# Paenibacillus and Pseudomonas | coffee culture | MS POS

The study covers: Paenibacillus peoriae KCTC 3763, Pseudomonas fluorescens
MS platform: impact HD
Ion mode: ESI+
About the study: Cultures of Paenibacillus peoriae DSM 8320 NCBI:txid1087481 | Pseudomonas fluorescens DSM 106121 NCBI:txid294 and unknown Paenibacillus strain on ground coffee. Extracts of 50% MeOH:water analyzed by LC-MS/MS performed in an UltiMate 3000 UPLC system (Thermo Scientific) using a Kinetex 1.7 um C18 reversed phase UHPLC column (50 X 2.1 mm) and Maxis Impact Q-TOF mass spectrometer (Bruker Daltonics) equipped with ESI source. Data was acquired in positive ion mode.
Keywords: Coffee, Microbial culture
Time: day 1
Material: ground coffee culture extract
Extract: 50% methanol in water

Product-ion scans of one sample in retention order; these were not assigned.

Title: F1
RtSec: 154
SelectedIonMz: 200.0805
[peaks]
79.005; 12.26
80.985; 4.92
98.931; 6.99
103.011; 20.98
105.027; 100.00
106.031; 12.62
116.946; 4.56
120.043; 6.18
144.046; 6.25
157.055; 5.02
158.064; 7.17
159.036; 4.17
170.065; 3.93
172.046; 5.17
172.082; 3.79
174.060; 3.86
184.045; 7.79
185.050; 4.23
186.061; 6.62
187.071; 27.49
198.064; 7.68
200.080; 32.28

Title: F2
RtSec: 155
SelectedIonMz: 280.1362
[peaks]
108.002; 10.58
116.993; 10.11
120.042; 12.59
124.048; 12.82
144.994; 41.67
145.997; 5.48
149.026; 5.94
155.978; 6.42
165.071; 9.63
172.046; 5.64
176.041; 5.87
177.025; 58.35
178.030; 6.51
204.018; 8.92
205.079; 6.15
206.032; 7.97
221.057; 100.00
222.061; 12.96
232.075; 5.31
278.120; 7.68
278.158; 7.39
280.132; 6.43

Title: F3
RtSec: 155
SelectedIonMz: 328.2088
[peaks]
70.014; 53.96
98.053; 18.32
120.041; 32.22
136.039; 28.09
146.025; 49.27
148.041; 16.47
202.060; 16.35
215.114; 26.58
229.131; 90.19
230.136; 18.10
243.102; 15.86
252.078; 17.49
268.077; 19.14
268.105; 17.95
270.094; 25.14
281.113; 22.43
282.097; 19.41
284.112; 21.71
310.094; 24.80
312.109; 27.44
326.091; 29.60
326.126; 100.00

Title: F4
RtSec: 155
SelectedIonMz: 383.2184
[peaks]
70.014; 7.75
86.049; 5.87
116.030; 9.94
120.040; 4.62
127.049; 89.70
128.032; 3.46
128.052; 7.37
150.022; 3.34
155.049; 100.00
156.050; 8.74
163.007; 5.30
173.062; 3.38
176.040; 4.50
183.121; 4.19
195.061; 4.66
204.076; 10.13
240.151; 6.44
268.148; 4.26
338.129; 3.60
366.129; 4.30
381.138; 7.62
381.171; 7.25

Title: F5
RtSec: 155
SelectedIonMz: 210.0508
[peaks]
103.011; 20.81
111.999; 20.65
120.041; 100.00
122.021; 38.72
134.022; 22.08
135.056; 19.17
136.039; 25.24
136.075; 49.58
137.071; 36.33
139.998; 28.98
149.073; 31.71
150.022; 47.07
150.056; 35.40
152.046; 22.24
154.041; 31.74
162.060; 21.78
164.038; 28.39
175.091; 19.70
181.104; 36.60
185.043; 27.25
208.071; 33.81
208.107; 27.32

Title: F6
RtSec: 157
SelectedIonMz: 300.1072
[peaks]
108.003; 3.03
159.059; 2.60
174.061; 2.38
176.042; 3.12
187.070; 3.51
193.021; 3.25
200.082; 2.58
201.089; 3.75
214.063; 3.16
228.079; 5.86
240.078; 2.93
244.113; 3.23
256.076; 2.67
270.057; 3.55
272.110; 3.27
282.095; 2.96
284.075; 15.37
285.082; 13.67
286.086; 3.28
298.092; 11.77
298.129; 7.99
300.107; 100.00

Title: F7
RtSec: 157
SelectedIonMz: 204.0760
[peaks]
80.985; 49.95
94.021; 21.84
120.041; 34.11
122.020; 36.60
123.029; 23.65
136.039; 54.15
144.046; 24.16
146.025; 26.86
147.033; 26.64
148.041; 32.96
159.035; 20.53
160.043; 66.70
161.051; 40.92
162.058; 28.61
174.061; 39.53
176.040; 20.97
176.076; 21.78
187.070; 24.27
189.049; 21.63
202.061; 49.05
202.097; 81.25
204.076; 100.00

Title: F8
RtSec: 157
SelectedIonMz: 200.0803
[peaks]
79.007; 9.64
103.011; 20.34
105.027; 100.00
106.030; 10.41
120.042; 11.18
131.023; 8.63
144.045; 18.90
154.032; 13.51
156.046; 8.48
159.036; 13.57
169.045; 10.81
171.062; 13.21
172.044; 9.59
173.052; 11.48
174.061; 13.33
181.048; 10.60
183.039; 12.93
184.045; 13.07
186.061; 9.05
187.071; 16.41
198.064; 12.87
200.081; 41.04

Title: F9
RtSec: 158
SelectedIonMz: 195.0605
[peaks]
83.013; 6.57
108.998; 5.55
110.030; 23.28
123.004; 11.72
138.030; 100.00
139.033; 8.69
193.022; 21.68
195.061; 33.35

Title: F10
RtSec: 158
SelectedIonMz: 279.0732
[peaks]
86.049; 8.97
92.004; 17.71
95.015; 5.55
108.003; 58.25
109.007; 4.54
120.041; 21.24
122.031; 10.12
123.040; 4.43
124.048; 100.00
125.033; 5.09
125.052; 7.16
144.994; 8.42
155.979; 44.21
166.056; 5.24
177.025; 14.82
186.006; 15.91
204.018; 53.47
205.021; 4.71
213.089; 19.87
218.093; 5.33
221.057; 22.02
279.074; 11.72

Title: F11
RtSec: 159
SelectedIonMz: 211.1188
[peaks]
70.014; 34.55
86.050; 25.44
98.017; 24.58
111.999; 19.78
114.051; 17.71
121.044; 18.70
124.001; 28.78
135.055; 18.30
136.065; 20.95
137.072; 37.62
138.093; 34.47
145.041; 17.71
149.072; 15.73
150.021; 25.17
153.031; 17.18
154.041; 100.00
155.046; 14.56
161.074; 14.54
164.040; 29.47
183.121; 23.03
185.042; 17.18
211.120; 45.41

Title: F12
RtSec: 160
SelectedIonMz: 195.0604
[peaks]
83.013; 3.65
91.009; 3.82
108.998; 3.58
110.030; 21.02
123.004; 13.05
138.030; 100.00
139.033; 8.02
193.023; 18.76
195.061; 31.47

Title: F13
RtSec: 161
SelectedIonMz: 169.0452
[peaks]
110.018; 1.93
115.014; 20.51
116.013; 1.51
121.036; 1.19
134.047; 2.15
140.014; 1.74
141.022; 38.04
142.029; 17.16
143.034; 1.78
149.074; 1.71
167.095; 1.79
169.045; 100.00

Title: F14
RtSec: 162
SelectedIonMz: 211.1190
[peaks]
70.014; 88.96
71.993; 20.81
98.016; 17.59
111.999; 13.32
114.051; 79.25
136.064; 22.18
137.035; 7.56
137.071; 19.92
138.092; 56.10
149.072; 12.51
153.033; 11.08
154.040; 81.93
155.045; 8.51
155.123; 12.24
163.008; 8.07
164.040; 10.70
166.092; 20.07
175.094; 11.53
183.121; 29.86
193.105; 7.63
194.090; 11.42
211.119; 100.00

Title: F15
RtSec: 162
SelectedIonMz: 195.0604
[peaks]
83.012; 4.77
107.018; 5.89
110.030; 20.57
121.037; 9.89
122.045; 15.00
123.004; 9.64
123.053; 18.63
135.055; 6.81
136.063; 6.10
138.030; 100.00
139.033; 6.22
139.049; 4.15
149.073; 74.95
150.077; 7.29
177.074; 3.38
193.022; 6.29
195.061; 31.25

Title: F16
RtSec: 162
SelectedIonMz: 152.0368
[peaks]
77.986; 3.20
79.006; 15.77
80.985; 3.78
88.993; 5.96
93.984; 3.25
96.000; 34.16
104.007; 6.85
105.000; 5.80
105.014; 8.08
106.023; 51.32
107.027; 4.59
108.003; 7.29
109.011; 8.73
111.998; 5.70
116.009; 9.81
117.017; 22.71
122.022; 12.30
123.025; 6.02
133.015; 83.11
134.023; 100.00
135.027; 7.28
152.037; 12.05

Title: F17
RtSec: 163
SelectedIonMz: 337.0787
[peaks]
116.994; 3.76
135.008; 15.25
144.994; 11.58
163.007; 100.00
164.011; 9.55
335.125; 3.67

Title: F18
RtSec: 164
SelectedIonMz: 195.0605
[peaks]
83.012; 4.74
107.031; 7.46
108.998; 3.74
110.030; 24.13
122.044; 4.05
123.004; 10.01
123.053; 4.75
134.023; 3.11
138.030; 100.00
139.034; 8.40
149.073; 18.24
195.061; 30.57

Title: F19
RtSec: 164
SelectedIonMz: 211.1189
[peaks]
70.014; 51.61
71.994; 14.40
86.050; 11.53
98.016; 45.65
105.028; 7.96
110.018; 7.34
111.997; 7.34
114.051; 39.11
127.048; 6.53
136.064; 6.21
137.070; 6.09
138.092; 66.99
139.094; 6.68
153.031; 10.89
154.041; 60.01
155.122; 12.65
164.039; 9.04
166.092; 8.14
167.039; 13.89
183.121; 39.94
209.104; 7.15
211.119; 100.00

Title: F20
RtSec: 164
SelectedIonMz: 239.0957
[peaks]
117.030; 8.50
120.041; 5.79
126.016; 5.54
143.038; 10.10
144.046; 100.00
145.049; 13.89
151.090; 3.99
155.029; 3.19
163.090; 3.47
239.098; 3.48

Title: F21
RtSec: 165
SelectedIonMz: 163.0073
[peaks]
80.001; 13.94
88.993; 24.63
104.009; 18.68
106.023; 40.33
107.031; 100.00
108.037; 21.37
117.019; 14.01
118.025; 17.30
120.006; 14.45
120.041; 44.75
121.040; 20.75
122.021; 14.77
126.987; 21.45
133.015; 47.22
133.039; 30.47
134.023; 74.85
146.025; 25.15
146.051; 17.98
147.031; 17.50
149.012; 21.96
161.043; 20.00
161.074; 15.22

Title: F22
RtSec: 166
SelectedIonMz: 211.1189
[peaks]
70.014; 70.61
98.016; 33.98
105.027; 63.87
110.019; 17.98
114.051; 48.51
135.056; 15.77
137.071; 15.47
138.092; 56.45
145.041; 14.83
149.073; 48.19
150.079; 21.70
152.035; 12.21
154.040; 57.96
161.075; 100.00
162.079; 13.45
163.092; 12.65
167.036; 16.21
183.120; 30.08
196.049; 14.00
199.037; 13.45
209.104; 15.22
211.120; 90.58

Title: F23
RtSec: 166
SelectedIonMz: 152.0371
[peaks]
79.006; 17.87
82.964; 15.34
88.993; 5.08
93.012; 5.28
96.000; 22.63
97.005; 4.81
104.004; 8.14
104.992; 12.25
105.014; 8.61
106.023; 37.45
108.003; 6.21
109.010; 6.53
110.019; 24.00
111.999; 6.18
116.009; 6.48
117.018; 20.47
122.020; 6.38
123.015; 4.67
133.015; 62.55
134.023; 100.00
135.026; 6.97
152.036; 24.18

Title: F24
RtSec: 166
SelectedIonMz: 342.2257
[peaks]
70.014; 27.69
80.985; 15.01
86.050; 16.55
96.000; 13.88
114.014; 18.15
120.041; 15.30
146.026; 16.92
160.045; 10.60
164.039; 11.31
202.059; 10.28
203.066; 11.60
204.076; 10.25
229.132; 100.00
282.085; 19.90
284.109; 12.34
295.130; 10.99
296.112; 15.62
298.127; 12.43
324.111; 11.90
326.124; 16.15
340.108; 46.85
340.142; 87.40

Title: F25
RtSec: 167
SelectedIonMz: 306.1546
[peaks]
80.986; 35.47
95.005; 60.30
96.036; 25.29
122.021; 21.85
131.012; 71.53
134.023; 24.30
137.025; 19.92
150.058; 26.81
160.044; 32.54
174.062; 20.80
176.040; 28.44
188.043; 20.68
190.061; 24.78
230.059; 22.46
244.075; 25.93
258.091; 34.01
260.110; 21.34
286.131; 20.19
304.104; 56.74
304.139; 100.00
304.171; 36.79
306.157; 69.53

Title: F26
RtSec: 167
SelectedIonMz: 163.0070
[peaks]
88.992; 27.29
92.004; 20.79
106.022; 39.01
107.031; 86.38
118.025; 25.81
120.004; 21.74
120.041; 35.52
121.038; 16.86
122.021; 20.79
133.016; 59.96
134.023; 100.00
134.058; 14.58
135.055; 17.93
136.002; 14.61
145.044; 19.38
146.026; 29.64
146.050; 39.92
147.032; 25.29
148.041; 38.96
149.013; 15.73
149.050; 18.51
161.075; 17.85

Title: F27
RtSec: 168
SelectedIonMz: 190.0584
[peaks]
91.008; 8.30
95.005; 16.71
108.003; 46.90
109.010; 9.99
118.026; 17.21
122.021; 12.15
132.044; 8.64
133.016; 21.33
134.023; 12.94
135.045; 14.15
144.046; 20.91
146.026; 37.52
147.033; 92.48
148.041; 38.45
160.044; 12.81
161.050; 10.11
162.023; 20.21
162.060; 23.10
172.045; 10.47
188.043; 19.32
188.079; 21.12
190.059; 100.00

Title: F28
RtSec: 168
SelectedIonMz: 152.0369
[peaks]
79.006; 22.09
80.002; 9.38
80.985; 14.62
82.964; 11.16
95.012; 7.81
96.000; 25.17
104.007; 11.10
104.996; 8.82
105.015; 8.31
106.023; 27.61
108.988; 9.38
109.011; 16.97
110.019; 19.25
117.017; 17.36
124.037; 17.41
126.017; 9.09
133.015; 61.72
134.023; 100.00
135.028; 11.49
150.020; 14.12
150.056; 9.38
152.037; 22.33

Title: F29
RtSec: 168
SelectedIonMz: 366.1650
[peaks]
98.053; 3.11
135.007; 4.46
136.025; 100.00
137.027; 7.98
144.994; 3.24
148.028; 45.56
149.030; 5.22
163.007; 27.73
190.059; 3.67
204.098; 51.95
205.101; 4.78
309.122; 6.81
364.146; 8.00
366.161; 18.60

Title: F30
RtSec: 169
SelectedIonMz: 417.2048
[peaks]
70.015; 29.22
80.986; 16.33
86.050; 16.36
98.052; 24.24
110.029; 13.45
116.030; 16.03
120.042; 23.49
127.049; 92.92
136.038; 13.65
150.058; 19.80
155.049; 100.00
163.008; 33.62
176.047; 15.52
190.059; 36.13
195.062; 21.86
231.126; 19.38
277.137; 19.80
398.152; 16.83
400.134; 14.12
402.155; 13.43
414.173; 17.68
415.182; 54.74

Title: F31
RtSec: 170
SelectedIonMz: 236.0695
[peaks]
108.003; 6.93
120.005; 26.56
121.012; 7.37
122.021; 13.43
132.007; 5.08
133.016; 16.98
134.023; 10.36
144.046; 8.86
146.026; 16.20
147.033; 40.19
148.005; 100.00
148.041; 36.52
149.012; 30.64
150.018; 4.93
154.032; 6.16
160.041; 6.67
162.060; 65.04
163.063; 7.93
172.045; 22.64
173.050; 4.03
190.059; 93.99
191.062; 10.44

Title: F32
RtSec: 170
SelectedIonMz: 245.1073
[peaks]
108.002; 42.75
118.025; 22.50
120.042; 49.90
122.022; 20.80
130.028; 29.44
132.044; 41.63
136.039; 23.16
142.029; 24.54
144.046; 33.50
146.026; 66.80
154.040; 77.39
159.060; 100.00
160.043; 33.59
170.028; 31.05
186.063; 19.60
188.042; 80.18
202.061; 25.05
226.062; 20.53
228.079; 21.34
229.050; 68.80
243.095; 26.22
245.108; 28.69

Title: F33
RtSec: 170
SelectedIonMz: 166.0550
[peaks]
91.009; 7.46
103.010; 8.86
105.015; 17.43
106.022; 11.65
107.031; 16.20
110.019; 22.28
118.025; 9.77
120.041; 28.74
121.037; 12.17
131.035; 11.07
133.015; 88.96
134.021; 11.98
136.040; 19.69
137.035; 40.14
146.026; 17.90
147.034; 26.61
148.041; 100.00
149.047; 11.37
152.062; 14.14
164.040; 9.05
164.113; 8.72
166.055; 20.47

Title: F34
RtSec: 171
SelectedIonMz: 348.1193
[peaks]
80.985; 23.29
120.043; 11.69
136.038; 14.27
137.024; 13.90
144.994; 15.75
148.028; 50.49
154.089; 14.14
154.126; 12.18
160.044; 13.32
163.008; 22.16
177.026; 39.77
188.046; 11.56
204.076; 12.51
216.064; 100.00
217.063; 12.19
218.093; 15.89
328.140; 12.77
330.119; 11.67
332.135; 11.65
346.123; 31.23
346.154; 50.39
346.188; 27.95

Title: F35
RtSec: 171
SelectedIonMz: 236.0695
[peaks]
108.003; 5.00
120.005; 24.67
121.012; 6.42
122.021; 13.07
133.015; 15.99
134.023; 9.03
144.046; 9.74
146.025; 13.94
147.033; 28.66
148.005; 100.00
148.042; 28.32
149.012; 29.00
154.031; 6.16
160.043; 7.93
161.041; 5.42
162.059; 48.00
163.063; 6.16
172.046; 18.95
176.041; 5.62
190.059; 61.18
191.063; 7.93
234.090; 7.55

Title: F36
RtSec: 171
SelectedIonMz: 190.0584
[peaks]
91.009; 7.73
95.005; 25.51
96.000; 7.82
108.002; 34.06
109.011; 15.53
117.026; 8.39
118.024; 7.53
132.044; 7.03
133.015; 23.25
134.022; 13.34
135.044; 15.69
144.046; 18.46
146.026; 53.47
147.033; 34.96
148.041; 24.12
160.043; 11.79
162.059; 18.27
164.039; 26.32
172.046; 9.50
188.043; 11.99
188.079; 15.36
190.059; 100.00

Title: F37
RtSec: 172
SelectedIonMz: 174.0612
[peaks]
80.001; 5.33
93.012; 15.75
95.004; 27.20
103.011; 6.72
110.990; 4.71
117.017; 12.89
118.025; 4.35
120.041; 7.82
130.028; 61.57
131.034; 19.07
132.043; 19.01
133.016; 14.51
134.023; 10.53
144.045; 8.75
145.043; 6.82
146.026; 4.39
146.059; 7.79
148.042; 8.09
158.029; 6.09
160.069; 12.72
172.045; 9.05
174.062; 100.00

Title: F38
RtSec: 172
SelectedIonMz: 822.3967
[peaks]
110.030; 24.87
155.060; 48.06
156.044; 27.43
159.060; 12.73
240.075; 12.33
296.134; 6.23
324.132; 8.28
341.159; 21.73
342.144; 20.11
351.120; 6.02
368.146; 100.00
369.146; 19.41
453.240; 13.58
481.236; 39.09
482.237; 10.96
667.323; 16.44
668.323; 7.39
804.387; 14.62
805.384; 6.77
820.327; 6.11
820.392; 11.15
822.406; 94.56

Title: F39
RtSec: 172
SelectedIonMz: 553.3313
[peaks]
86.050; 29.78
110.031; 27.34
163.008; 18.69
166.064; 16.50
184.080; 100.00
185.085; 14.60
211.121; 19.23
212.078; 27.50
229.132; 80.35
230.091; 95.36
267.131; 76.22
268.134; 17.06
292.089; 16.09
325.172; 16.95
343.186; 37.24
364.109; 24.27
380.140; 16.07
440.243; 18.49
550.245; 23.88
550.296; 21.03
551.206; 41.47
551.234; 41.16

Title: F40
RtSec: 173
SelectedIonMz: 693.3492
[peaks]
86.050; 12.89
110.030; 67.87
155.060; 60.50
156.044; 71.78
157.046; 5.62
159.060; 100.00
160.063; 10.99
163.008; 6.87
240.076; 28.88
296.135; 9.09
324.131; 14.03
325.119; 9.64
325.174; 12.12
341.160; 15.55
342.145; 23.02
353.171; 29.57
511.263; 8.99
539.259; 12.55
648.326; 14.32
676.325; 13.15
677.324; 6.14
693.351; 71.58

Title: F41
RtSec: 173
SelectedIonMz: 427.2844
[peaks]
70.014; 27.17
86.050; 19.87
120.042; 9.91
163.007; 11.08
169.103; 36.08
183.121; 100.00
184.124; 12.63
188.042; 7.09
190.060; 7.18
197.101; 38.70
206.055; 7.79
211.119; 53.22
231.148; 29.76
267.130; 24.35
328.210; 53.03
329.213; 11.69
408.132; 8.69
410.153; 12.13
424.173; 9.08
425.170; 27.71
425.244; 24.10
427.282; 13.92

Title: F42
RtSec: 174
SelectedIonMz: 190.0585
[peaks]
95.004; 20.19
108.003; 25.20
109.010; 12.37
118.025; 10.97
130.027; 9.72
133.015; 35.03
134.023; 11.40
144.047; 15.30
146.026; 51.56
147.033; 44.26
148.041; 36.13
149.048; 11.24
159.036; 9.39
159.060; 10.67
160.043; 18.37
162.060; 29.88
164.039; 21.95
172.045; 13.40
174.061; 14.43
188.042; 17.21
188.078; 14.69
190.059; 100.00

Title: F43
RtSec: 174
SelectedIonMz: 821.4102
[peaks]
110.030; 50.10
155.060; 66.75
156.045; 40.36
159.059; 30.96
240.077; 21.66
324.132; 22.86
341.159; 32.64
342.144; 30.57
368.146; 70.31
369.131; 73.19
454.231; 17.37
481.237; 34.45
482.221; 32.35
667.323; 10.63
668.314; 12.48
805.376; 17.24
818.323; 11.91
818.385; 10.79
819.308; 11.22
819.354; 12.41
819.411; 16.28
821.410; 100.00

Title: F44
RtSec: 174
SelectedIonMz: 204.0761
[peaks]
95.003; 18.81
108.003; 12.83
122.022; 67.33
123.029; 14.15
130.028; 13.21
131.036; 13.61
132.044; 17.14
134.023; 20.00
136.039; 25.10
146.026; 28.15
147.033; 15.30
148.042; 14.70
158.029; 12.04
159.033; 15.53
160.044; 100.00
161.050; 24.40
162.060; 21.90
178.057; 57.96
188.043; 38.43
202.061; 18.76
202.097; 19.90
204.077; 79.25

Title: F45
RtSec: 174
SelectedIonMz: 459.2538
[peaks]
70.014; 18.82
98.016; 6.40
98.053; 6.06
110.029; 8.23
120.042; 6.39
126.017; 6.70
136.039; 7.25
163.007; 10.75
169.103; 29.22
177.023; 5.93
190.060; 11.39
195.063; 6.59
195.085; 8.04
197.102; 17.42
217.063; 6.98
263.120; 100.00
264.123; 14.65
360.181; 61.57
361.181; 14.48
456.199; 22.08
457.193; 26.56
459.251; 12.07

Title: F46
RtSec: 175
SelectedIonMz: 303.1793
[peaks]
105.028; 45.40
119.046; 59.66
131.049; 66.46
143.052; 36.86
145.066; 33.84
146.062; 46.50
155.052; 39.16
157.069; 28.58
158.085; 35.30
169.069; 41.03
176.042; 27.63
183.088; 46.14
192.074; 78.78
211.124; 100.00
231.163; 34.87
239.158; 33.56
242.097; 28.25
244.074; 35.30
258.093; 29.93
285.169; 43.79
301.109; 47.83
301.140; 91.72

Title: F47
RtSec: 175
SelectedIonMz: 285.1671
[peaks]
105.028; 34.05
131.049; 32.25
140.108; 23.47
148.040; 20.32
150.058; 25.60
173.075; 20.08
183.088; 40.47
188.045; 23.71
195.066; 26.04
212.082; 25.15
214.062; 26.19
226.062; 37.20
228.079; 33.56
239.158; 29.46
240.082; 24.30
242.096; 25.27
256.077; 34.82
268.102; 81.08
269.086; 20.23
270.095; 27.06
283.094; 42.78
283.128; 100.00

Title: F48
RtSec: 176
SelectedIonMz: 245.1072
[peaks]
108.004; 60.06
111.999; 38.79
120.042; 95.74
122.021; 42.25
146.026; 47.38
154.041; 85.82
158.063; 46.61
159.035; 53.39
160.044; 100.00
162.059; 40.92
172.044; 39.49
174.061; 45.22
188.043; 69.34
200.045; 43.44
200.081; 42.39
201.075; 35.49
202.062; 85.61
226.063; 44.52
229.051; 51.01
243.095; 41.93
243.131; 46.44
245.109; 61.17

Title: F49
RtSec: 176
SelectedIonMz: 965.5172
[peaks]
110.030; 8.98
132.067; 6.36
163.007; 25.46
285.168; 100.00
286.173; 16.67
303.180; 57.81
304.182; 8.09
325.103; 6.47
448.160; 7.54
483.181; 6.54
496.234; 6.99
498.228; 6.36
557.231; 7.24
563.268; 6.65
565.287; 15.12
566.291; 8.25
651.287; 7.69
949.403; 7.03
962.368; 10.80
962.425; 17.44
963.349; 15.64
963.430; 23.51

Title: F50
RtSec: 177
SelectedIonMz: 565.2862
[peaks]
110.030; 100.00
111.033; 5.15
155.060; 63.87
156.045; 8.65
159.060; 83.64
160.063; 10.96
187.058; 7.43
197.102; 6.30
279.108; 5.59
296.135; 10.35
307.105; 4.04
324.132; 10.50
341.159; 9.28
411.196; 3.05
520.264; 22.90
521.266; 8.23
548.261; 11.65
549.261; 3.76
563.236; 4.46
565.287; 54.44

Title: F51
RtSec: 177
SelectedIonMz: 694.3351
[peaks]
86.050; 10.64
110.030; 91.06
155.060; 69.04
156.044; 60.99
159.060; 100.00
160.064; 11.88
163.007; 20.15
240.076; 10.35
296.134; 11.28
324.130; 11.66
341.161; 13.71
342.146; 17.71
353.172; 10.67
565.290; 11.19
649.320; 11.47
676.324; 8.62
677.310; 15.49
691.265; 13.04
691.342; 23.57
692.243; 19.45
692.289; 19.52
694.336; 97.56

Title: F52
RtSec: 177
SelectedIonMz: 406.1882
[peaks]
70.015; 17.89
80.986; 16.99
83.997; 14.47
86.049; 24.51
96.000; 16.40
120.042; 31.01
136.040; 100.00
141.030; 31.55
147.056; 16.07
149.037; 26.05
150.057; 16.54
152.074; 62.17
187.069; 14.90
202.061; 19.79
209.103; 23.44
229.131; 14.41
231.099; 23.60
247.088; 39.10
263.157; 13.75
293.135; 17.44
390.130; 13.88
404.159; 38.44

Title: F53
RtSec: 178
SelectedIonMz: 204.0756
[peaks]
118.024; 11.44
122.022; 23.89
132.043; 17.83
133.016; 11.88
133.043; 11.80
134.023; 13.65
136.039; 35.69
146.026; 24.13
147.033; 13.22
159.035; 12.31
160.043; 40.21
161.051; 100.00
162.057; 23.10
163.032; 13.22
174.059; 12.19
176.078; 15.32
178.057; 11.05
186.063; 15.93
187.067; 15.58
202.060; 14.83
202.095; 14.93
204.076; 46.39

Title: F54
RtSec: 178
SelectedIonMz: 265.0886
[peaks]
91.009; 28.20
119.010; 25.07
121.013; 34.42
121.037; 26.25
137.024; 100.00
148.042; 22.30
149.073; 40.72
150.059; 23.13
160.045; 22.61
176.043; 22.36
176.077; 30.42
189.077; 23.49
190.059; 44.38
202.060; 37.13
203.067; 21.25
204.077; 29.83
218.094; 23.01
228.079; 21.55
246.090; 23.90
253.084; 22.07
263.122; 23.19
263.157; 24.60

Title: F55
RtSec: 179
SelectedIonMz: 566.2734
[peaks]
110.030; 84.38
111.033; 5.47
130.028; 3.78
132.043; 3.49
155.060; 31.03
156.044; 97.66
157.047; 7.03
159.060; 100.00
160.063; 10.35
170.030; 3.96
187.059; 5.61
197.102; 8.80
279.105; 3.16
296.135; 6.87
324.133; 8.48
325.117; 11.68
341.161; 3.78
342.144; 11.88
520.264; 12.32
521.267; 3.56
548.260; 5.32
566.273; 38.50

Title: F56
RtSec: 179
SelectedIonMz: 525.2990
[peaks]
80.986; 5.09
86.050; 32.23
110.030; 100.00
111.033; 7.76
120.041; 7.14
138.029; 6.49
156.044; 10.44
158.086; 17.19
163.008; 6.48
166.030; 9.23
181.081; 6.09
209.078; 13.60
214.083; 9.61
227.091; 90.14
228.093; 9.70
251.131; 7.31
334.096; 8.97
350.090; 6.85
436.248; 8.95
522.180; 17.30
523.203; 19.74
525.295; 25.24

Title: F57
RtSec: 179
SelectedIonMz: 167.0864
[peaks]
80.997; 6.05
91.008; 5.35
95.015; 12.04
97.031; 13.77
108.005; 5.76
109.012; 16.64
109.035; 28.96
110.017; 10.00
111.015; 7.39
124.024; 11.63
125.033; 11.90
133.015; 24.72
134.019; 8.13
137.035; 100.00
138.043; 68.12
139.003; 8.13
139.088; 5.94
147.032; 6.57
148.041; 16.13
151.051; 7.56
152.061; 41.89
167.088; 15.49

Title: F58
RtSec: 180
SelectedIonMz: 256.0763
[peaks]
80.985; 26.49
108.002; 18.19
134.024; 23.79
148.042; 22.11
173.041; 20.04
174.060; 20.23
182.067; 22.44
184.049; 25.42
196.049; 21.30
197.056; 20.20
198.064; 22.79
212.047; 25.51
212.080; 25.05
227.094; 20.07
238.065; 45.00
239.071; 18.23
240.079; 35.62
241.080; 17.77
254.064; 19.85
254.099; 29.39
254.128; 21.63
256.078; 100.00

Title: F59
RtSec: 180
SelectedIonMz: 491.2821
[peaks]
86.050; 30.30
110.030; 31.35
120.041; 23.54
136.040; 41.21
137.024; 25.17
147.010; 76.17
163.008; 23.25
169.103; 34.30
189.027; 26.78
197.102; 26.98
213.067; 47.97
233.106; 54.15
261.105; 40.84
293.138; 78.56
295.148; 39.55
311.150; 46.92
329.163; 100.00
330.165; 27.47
392.208; 39.18
488.201; 51.56
489.171; 47.00
489.201; 52.05

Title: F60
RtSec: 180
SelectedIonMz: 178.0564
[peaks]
91.009; 24.35
118.026; 25.17
120.042; 29.32
121.037; 76.81
122.021; 22.25
122.045; 25.39
132.007; 31.54
133.016; 69.97
134.023; 69.58
135.057; 33.59
136.064; 100.00
146.026; 44.04
147.033; 41.09
147.056; 22.25
148.041; 62.16
150.021; 60.84
150.057; 37.89
160.044; 47.63
163.031; 25.44
176.040; 54.44
176.079; 36.25
178.057; 58.94

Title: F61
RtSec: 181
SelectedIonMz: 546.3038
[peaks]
84.033; 1.93
86.049; 1.25
110.029; 1.45
120.041; 1.20
147.010; 1.85
161.030; 1.13
163.007; 2.26
177.025; 1.23
190.060; 1.23
195.061; 7.39
196.065; 1.29
211.120; 1.39
295.152; 1.82
313.164; 5.37
366.232; 30.00
367.237; 8.14
384.244; 22.66
385.248; 6.33
527.196; 1.21
543.209; 2.27
544.219; 5.89
546.305; 100.00

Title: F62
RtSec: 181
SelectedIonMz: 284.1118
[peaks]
107.032; 9.39
120.041; 8.47
144.047; 9.24
158.063; 18.47
159.071; 8.49
160.043; 8.73
162.060; 8.25
174.061; 9.03
187.070; 15.21
188.043; 11.27
202.060; 41.48
212.046; 9.00
225.081; 8.58
226.063; 12.59
238.064; 11.27
240.081; 14.87
253.077; 26.59
267.097; 11.44
268.103; 47.27
282.096; 32.76
282.131; 27.54
284.112; 100.00

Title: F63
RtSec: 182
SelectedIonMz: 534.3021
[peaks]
98.053; 16.50
110.030; 14.15
120.041; 13.92
136.041; 20.45
147.009; 13.00
156.042; 9.53
163.008; 19.38
166.057; 8.87
177.027; 15.06
190.061; 8.91
225.099; 9.37
247.124; 13.95
258.095; 10.91
313.165; 25.20
354.230; 26.15
355.235; 9.03
372.244; 35.50
373.247; 9.20
531.171; 10.22
531.225; 16.88
532.201; 49.66
534.304; 100.00
